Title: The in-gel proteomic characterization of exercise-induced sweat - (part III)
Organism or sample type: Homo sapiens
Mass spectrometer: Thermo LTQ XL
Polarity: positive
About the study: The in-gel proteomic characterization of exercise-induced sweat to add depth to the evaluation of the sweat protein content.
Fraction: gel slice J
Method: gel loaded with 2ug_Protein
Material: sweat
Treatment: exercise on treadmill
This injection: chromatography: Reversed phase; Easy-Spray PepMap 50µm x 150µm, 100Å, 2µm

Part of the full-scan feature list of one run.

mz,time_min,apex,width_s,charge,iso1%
1370.568,22.32,2.2e6,25,1,68
1106.458,22.32,7.9e5,33,1,52
762.306,22.32,4.5e5,34,1,36
1035.420,22.32,4.4e5,33,1,53
842.507,23.55,4.2e6,63,1,44
672.402,23.55,1.8e6,80,1,30
472.286,23.55,1.5e6,42,1,21
571.354,23.55,9.3e5,52,1,24
421.757,23.55,6.7e5,52,2,39
737.534,23.83,1.3e6,19,-,-
737.334,23.83,1.2e6,19,-,-
737.734,23.83,8.9e5,19,-,-
737.133,23.83,8.1e5,19,1,31
737.935,23.83,5.8e5,19,-,-
864.634,23.83,5.1e5,30,2,60
620.750,23.94,1.3e6,51,-,-
740.337,23.94,6.2e5,18,-,-
740.136,23.94,4.7e5,18,-,-
754.777,24.04,1.7e6,34,2,71
1035.949,24.14,7.7e5,22,-,-
985.179,24.14,6.2e5,16,-,-
1035.698,24.14,4.5e5,22,2,102
733.386,24.22,7.3e7,118,1,41
367.197,24.22,4.4e6,89,2,41
377.144,24.22,2.1e6,100,-,-
350.170,24.22,1.5e6,83,-,-
357.249,24.22,1.2e6,112,-,-
619.343,24.22,1.2e6,105,1,40
490.228,24.22,5.9e5,118,-,-
688.268,24.31,2.6e6,37,2,61
755.367,24.31,2.3e6,209,1,34
743.438,24.31,2.2e6,113,1,36
771.332,24.31,1.3e6,196,-,-
772.335,24.31,1.0e6,90,-,-
1375.529,24.31,7.6e5,37,1,71
757.344,24.31,6.3e5,196,1,45
777.349,24.31,5.6e5,203,-,-
435.773,24.40,6.8e5,59,2,34
890.392,24.49,1.8e6,17,-,-
805.383,24.49,1.1e6,32,2,87
889.891,24.49,9.7e5,17,-,-
537.592,24.49,7.1e5,22,-,-
674.820,24.49,5.5e5,17,-,-
857.131,24.58,2.3e7,16,2,59
856.881,24.58,1.3e7,16,2,160
787.609,24.58,4.5e6,21,2,56
787.358,24.58,2.6e6,21,2,150
1142.172,24.58,1.5e6,16,3,169
513.312,24.58,1.1e6,32,1,19
927.087,24.58,9.3e5,16,-,-
874.062,24.58,7.5e5,16,3,131
1128.526,24.58,6.1e5,32,1,57
814.403,24.58,4.4e5,32,1,40
576.228,24.68,5.0e5,38,1,26
647.265,24.68,4.5e5,32,-,-
893.897,24.68,4.3e5,16,-,-
860.635,24.76,8.5e6,15,2,61
860.886,24.76,8.5e6,32,1,7
860.384,24.76,5.0e6,21,1,60
791.112,24.76,1.7e6,15,2,59
790.862,24.76,9.3e5,15,2,153
1147.178,24.76,4.4e5,15,-,-
676.386,24.84,1.1e6,294,1,35
719.846,25.02,4.6e5,25,2,67
627.818,25.12,7.3e5,25,2,77
1139.493,25.34,6.4e5,17,1,35
1139.828,25.34,6.0e5,17,-,-
650.016,25.44,1.4e6,16,2,44
649.765,25.44,1.1e6,16,2,108
866.017,25.44,4.5e5,16,1,44
861.134,25.61,1.1e6,22,-,-
1014.450,25.70,3.6e6,30,2,96
676.636,25.70,8.5e5,30,3,120
1021.188,25.80,1.2e6,24,2,97
1020.937,25.80,6.0e5,31,1,98
895.130,26.01,2.2e6,19,-,-
894.880,26.01,1.2e6,19,2,154
761.416,26.01,5.0e5,39,1,35
697.754,26.22,7.3e5,62,2,72
862.126,26.34,1.1e6,32,-,-
1380.554,26.34,1.1e6,20,-,-
861.875,26.34,1.0e6,39,2,93
1015.176,26.34,8.5e5,20,2,88
1379.539,26.34,7.4e5,91,3,150
1035.418,26.34,5.9e5,25,-,-
861.625,26.34,5.8e5,20,1,88
1380.886,26.34,5.4e5,20,-,-
864.139,26.44,7.8e5,31,2,71
864.389,26.44,7.7e5,31,-,-
650.016,26.74,1.1e6,24,2,52
649.765,26.74,9.5e5,24,2,97
860.410,27.42,3.8e6,20,2,88
573.942,27.42,2.2e6,20,3,81
541.271,27.42,9.8e5,20,-,-
670.313,27.42,9.6e5,20,1,28
922.448,27.42,7.4e5,20,1,47
775.380,27.42,7.0e5,20,1,40
798.371,27.42,5.9e5,20,-,-
871.400,27.42,5.2e5,20,2,78
470.234,27.42,4.9e5,20,-,-
647.322,27.42,4.8e5,20,1,29
1006.453,28.31,3.0e7,23,2,102
671.304,28.31,5.2e6,23,3,102
590.275,28.31,1.8e6,23,3,96
884.909,28.31,1.6e6,18,2,83
1017.442,28.31,1.6e6,23,2,96
1025.425,28.31,9.0e5,23,2,109
799.338,28.31,8.3e5,23,1,42
665.628,28.31,7.9e5,18,3,77
757.841,28.31,7.2e5,23,2,70
636.275,28.31,5.7e5,23,-,-
876.898,28.31,4.9e5,18,-,-
584.600,28.31,4.6e5,18,3,79
487.258,28.50,5.3e6,21,3,74
813.034,28.50,2.8e6,33,3,121
485.270,28.50,2.2e6,21,-,-
519.275,28.50,1.8e6,21,-,-
390.233,28.50,1.4e6,21,-,-
1459.760,28.50,1.3e6,21,1,65
414.233,28.50,1.2e6,21,-,-
1219.047,28.50,8.4e5,21,2,125
632.359,28.50,7.6e5,33,-,-
443.260,28.50,5.3e5,21,-,-
1087.982,28.50,5.1e5,33,2,116
730.384,28.58,8.6e6,21,2,76
1095.508,28.58,5.8e5,28,2,140
856.048,28.66,3.7e6,22,3,135
722.890,28.66,6.0e5,18,2,51
1283.570,28.66,5.7e5,18,2,148
918.968,29.75,6.6e5,20,2,102
581.283,29.86,3.1e6,27,2,60
1161.561,29.86,1.8e6,27,1,57
876.428,29.86,1.7e6,35,1,41
747.386,29.86,7.2e5,35,1,37
759.074,29.86,5.2e5,19,-,-
975.497,29.86,5.1e5,42,1,45
761.380,29.86,5.0e5,35,1,36
758.644,29.96,8.9e5,27,-,-
758.787,29.96,8.8e5,27,-,-
884.917,29.96,7.6e5,27,-,-
758.930,29.96,7.1e5,27,-,-
885.084,29.96,6.6e5,35,-,-
758.501,29.96,6.2e5,19,-,-
885.251,29.96,5.3e5,27,-,-
675.306,30.45,4.9e5,22,-,-
647.909,31.08,5.5e6,24,-,-
648.109,31.08,5.4e6,24,-,-
648.309,31.08,4.0e6,16,-,-
647.708,31.08,3.3e6,16,1,31
809.634,31.08,2.4e6,16,2,65
648.510,31.08,2.0e6,24,-,-
809.383,31.08,1.5e6,24,2,150
788.913,31.08,1.1e6,16,2,71
762.960,31.08,6.7e5,16,-,-
762.760,31.08,4.9e5,24,-,-
673.826,31.08,4.5e5,30,-,-
1219.540,31.17,1.1e6,16,2,125
813.364,31.17,9.4e5,22,3,100
650.712,31.17,8.8e5,16,-,-
651.113,31.17,6.1e5,30,-,-
677.351,31.25,1.0e7,26,2,73
856.710,31.25,7.4e5,30,-,-
1284.060,31.25,5.2e5,38,2,128
782.360,31.35,9.2e6,23,2,78
675.683,31.35,1.1e6,19,3,112
900.464,31.35,7.4e5,32,1,43
821.053,31.35,4.6e5,32,-,-
665.681,31.42,1.6e8,27,3,105
876.954,31.42,1.3e7,27,2,92
413.238,31.42,6.1e6,32,1,20
367.233,31.42,5.1e6,32,1,22
1995.029,31.42,4.7e6,27,1,116
385.243,31.42,4.2e6,27,1,15
395.228,31.42,3.6e6,27,1,18
569.255,31.42,3.4e6,27,1,26
584.972,31.42,3.1e6,27,3,132
630.217,31.42,2.9e6,27,1,22
1563.714,31.42,2.6e6,18,1,76
729.285,31.42,2.5e6,27,1,31
559.180,31.42,2.4e6,27,1,23
1042.448,31.42,2.3e6,27,1,55
488.143,31.42,2.3e6,32,1,15
842.369,31.42,1.5e6,22,1,36
682.338,31.42,1.4e6,27,1,40
1016.990,31.42,1.3e6,44,2,109
545.273,31.42,1.3e6,32,1,20
565.965,31.42,1.2e6,32,3,92
371.155,31.42,1.1e6,32,-,-
602.222,31.42,8.6e5,16,-,-
800.322,31.42,8.2e5,16,1,21
531.185,31.42,7.1e5,21,-,-
673.999,31.42,6.8e5,43,3,73
654.010,31.42,6.5e5,12,-,-
701.291,31.42,6.3e5,21,-,-
666.065,31.42,5.8e5,21,-,-
678.663,31.42,5.6e5,68,3,67
460.185,31.42,5.6e5,16,-,-
1330.358,31.42,5.2e5,16,3,215
508.999,31.42,4.6e5,21,-,-
913.405,31.42,4.3e5,21,-,-
998.018,31.48,4.5e7,27,2,114
741.434,31.48,4.0e7,32,1,35
791.902,31.48,2.4e7,27,2,88
711.887,31.48,2.4e7,32,2,71
854.518,31.48,9.4e6,27,1,40
659.678,31.48,6.9e6,22,3,113
470.187,31.48,5.8e6,27,1,18
953.587,31.48,5.4e6,27,1,52
528.270,31.48,4.9e6,27,3,74
1024.624,31.48,4.7e6,27,1,53
371.221,31.48,4.5e6,27,2,35
1422.767,31.48,4.5e6,32,1,83
573.268,31.48,4.3e6,27,1,22
399.150,31.48,4.2e6,27,1,13
531.298,31.48,3.3e6,32,1,21
644.382,31.48,3.1e6,32,1,29
1325.715,31.48,3.0e6,27,1,71
1009.008,31.48,2.5e6,38,2,138
724.408,31.48,2.3e6,32,1,33
1095.661,31.48,2.3e6,27,1,57
1210.687,31.48,2.1e6,32,1,55
622.666,31.48,2.1e6,27,3,122
848.444,31.48,1.8e6,22,2,91
555.258,31.48,1.8e6,32,1,22
1141.516,31.48,1.6e6,27,1,60
403.204,31.48,1.6e6,27,1,17
971.412,31.48,1.2e6,32,1,38
373.117,31.48,1.1e6,16,-,-
442.192,31.48,1.0e6,27,1,21
514.271,31.48,9.5e5,32,1,41
663.361,31.48,8.5e5,27,2,75
665.718,31.48,8.2e5,21,-,-
373.134,31.48,7.8e5,27,-,-
427.763,31.48,7.1e5,32,2,47
386.177,31.48,6.7e5,37,-,-
900.371,31.48,6.4e5,32,1,60
707.381,31.48,6.1e5,27,1,27
820.887,31.48,5.9e5,32,3,134
541.260,31.48,5.8e5,32,1,28
1012.474,31.48,5.7e5,21,1,60
899.390,31.48,5.4e5,26,-,-
673.006,31.48,5.0e5,26,3,128
837.492,31.48,4.8e5,26,-,-
1582.799,31.48,4.8e5,21,1,128
471.116,31.48,4.7e5,26,-,-
1254.601,31.48,4.7e5,21,1,60
665.962,31.48,4.5e5,26,-,-
482.259,31.48,4.4e5,32,-,-
647.910,31.55,5.2e6,22,-,-
648.110,31.55,4.9e6,22,-,-
648.310,31.55,3.7e6,17,-,-
809.634,31.55,2.8e6,21,1,13
647.709,31.55,2.8e6,22,1,28
809.885,31.55,2.3e6,22,1,8
809.384,31.55,1.4e6,17,1,52
810.135,31.55,1.4e6,22,-,-
474.927,31.55,8.2e5,32,3,77
521.728,31.55,4.8e5,21,-,-
670.352,31.62,1.2e7,18,3,101
1005.025,31.62,3.8e6,18,2,109
798.909,31.62,2.2e6,18,2,83
648.511,31.62,1.3e6,22,-,-
883.962,31.62,8.5e5,18,2,84
913.903,31.62,8.3e5,20,2,110
664.683,31.62,5.9e5,18,-,-
532.942,31.62,5.5e5,18,3,63
1019.999,31.62,4.7e5,57,2,110
673.665,31.70,6.0e5,26,-,-
694.364,31.89,1.2e6,24,2,70
1387.721,31.89,5.5e5,24,1,61
661.316,31.99,5.5e5,29,2,94
716.346,32.20,4.8e6,17,3,121
1074.016,32.20,6.9e5,17,2,135
955.938,32.20,6.0e5,21,-,-
742.417,32.53,3.0e6,18,1,32
657.368,32.53,6.2e5,14,2,59
855.495,32.53,5.6e5,23,1,62
1313.729,32.53,5.1e5,14,1,71
404.188,32.53,4.8e5,18,-,-
1000.519,32.53,4.3e5,18,-,-
706.329,32.60,1.0e6,24,2,73
689.377,32.60,7.3e5,29,1,32
567.311,32.60,5.5e5,24,1,26
699.330,32.60,5.0e5,29,2,53
666.378,32.60,4.9e5,29,1,36
687.356,32.68,2.1e7,29,2,72
1373.706,32.68,8.1e6,29,1,71
1012.601,32.68,5.7e6,29,1,53
698.347,32.68,1.5e6,29,2,67
362.112,32.68,1.3e6,29,1,12
506.803,32.68,1.1e6,29,2,45
802.464,32.68,1.0e6,29,1,37
915.548,32.68,7.1e5,29,1,45
586.819,32.68,4.6e5,29,2,58
672.006,32.77,2.0e7,15,3,104
1007.506,32.77,5.5e6,15,2,104
801.390,32.77,4.1e6,15,2,93
886.443,32.77,2.3e6,15,2,92
855.524,32.77,7.1e5,27,-,-
743.441,32.77,6.2e5,15,-,-
954.592,32.77,5.9e5,27,1,28
1026.478,32.77,5.5e5,20,2,99
592.245,32.77,4.6e5,15,-,-
534.596,32.77,4.5e5,15,3,83
1025.630,32.77,4.3e5,27,-,-
1018.495,32.84,7.4e5,27,2,158
737.704,33.13,1.2e7,18,3,118
1106.053,33.13,3.5e6,18,2,122
878.434,33.13,2.8e6,25,1,40
779.366,33.13,2.0e6,25,1,35
1091.546,33.13,1.4e6,18,1,55
598.591,33.13,1.2e6,18,3,71
991.518,33.13,1.1e6,25,1,59
732.030,33.13,1.1e6,18,3,118
1220.588,33.13,1.0e6,18,1,64
663.380,33.13,1.0e6,18,1,34
791.439,33.13,9.3e5,18,1,39
897.383,33.13,8.2e5,18,-,-
560.783,33.13,7.8e5,18,2,65
403.229,33.13,6.8e5,18,-,-
1120.561,33.13,6.1e5,31,1,54
551.255,33.13,5.4e5,25,1,24
920.481,33.13,5.2e5,18,-,-
390.186,33.13,4.8e5,25,2,31
710.836,33.13,4.6e5,25,2,49
742.376,33.34,5.0e6,20,-,-
743.044,33.34,3.9e6,38,-,-
883.892,33.34,1.5e6,20,2,104
1113.060,33.34,8.5e5,20,2,104
677.395,33.34,7.0e5,20,-,-
737.035,33.34,5.7e5,20,3,68
743.712,33.34,5.0e5,20,-,-
897.909,33.56,2.6e7,16,2,95
713.588,33.56,6.2e6,16,2,60
713.337,33.56,4.4e6,16,2,127
777.386,33.56,2.3e6,16,1,35
908.899,33.56,1.0e6,16,2,90
890.471,33.56,1.0e6,36,1,46
690.355,33.56,8.4e5,16,1,30
1003.554,33.56,7.4e5,16,1,47
1794.810,33.56,7.0e5,16,1,89
905.346,33.56,5.6e5,23,1,43
447.254,33.56,5.5e5,16,-,-
1018.430,33.56,5.5e5,16,1,35
888.904,33.56,5.1e5,16,2,84
716.841,33.73,5.2e5,19,2,130
692.871,33.96,7.3e5,22,2,51
554.498,33.96,5.7e5,22,-,-
819.944,33.96,4.9e5,26,2,79
713.838,34.09,7.0e6,26,1,5
713.588,34.09,6.7e6,26,2,62
713.337,34.09,4.9e6,26,1,42
950.781,34.09,7.7e5,26,3,149
357.249,34.09,6.0e5,26,-,-
657.336,34.09,5.8e5,18,3,123
985.502,34.09,4.8e5,18,2,136
690.377,34.27,8.0e6,22,3,118
1035.063,34.27,3.4e6,17,2,108
788.449,34.27,2.4e6,17,1,40
901.532,34.27,2.1e6,22,1,56
798.372,34.27,1.3e6,29,1,39
717.412,34.27,1.3e6,17,1,41
1069.525,34.27,1.2e6,29,1,34
584.799,34.27,1.2e6,24,2,55
641.341,34.27,1.0e6,31,2,45
897.440,34.27,9.0e5,31,-,-
1000.601,34.27,8.4e5,22,1,46
1168.593,34.27,8.0e5,31,1,61
669.329,34.27,7.2e5,15,-,-
526.262,34.27,6.6e5,36,2,48
676.860,34.27,6.0e5,17,2,59
499.747,34.27,5.9e5,24,2,55
618.344,34.27,5.7e5,17,1,27
1071.638,34.27,5.3e5,22,1,57
1172.686,34.27,5.3e5,17,1,52
533.270,34.27,5.0e5,17,2,35
535.265,34.27,4.7e5,36,2,56
1046.056,34.27,4.6e5,22,2,129
624.297,34.40,5.3e5,21,-,-
668.972,34.48,5.8e6,21,-,-
669.640,34.48,3.7e6,21,-,-
1003.457,34.48,1.4e6,21,-,-
501.981,34.48,1.0e6,21,2,56
630.282,34.48,9.7e5,21,-,-
719.327,34.48,9.5e5,21,-,-
874.351,34.48,9.0e5,21,-,-
509.740,34.48,7.7e5,21,-,-
1018.473,34.48,5.9e5,21,-,-
993.499,34.68,1.2e7,24,2,100
646.672,34.78,2.2e6,18,-,-
741.434,34.78,2.0e6,24,1,35
646.505,34.78,1.9e6,18,3,116
775.804,34.78,1.3e6,25,-,-
775.604,34.78,1.3e6,18,1,10
662.668,34.78,1.1e6,24,3,118
776.005,34.78,1.0e6,18,-,-
647.005,34.78,1.0e6,18,-,-
646.337,34.78,9.4e5,18,-,-
775.404,34.78,8.2e5,18,1,40
776.205,34.78,6.2e5,18,-,-
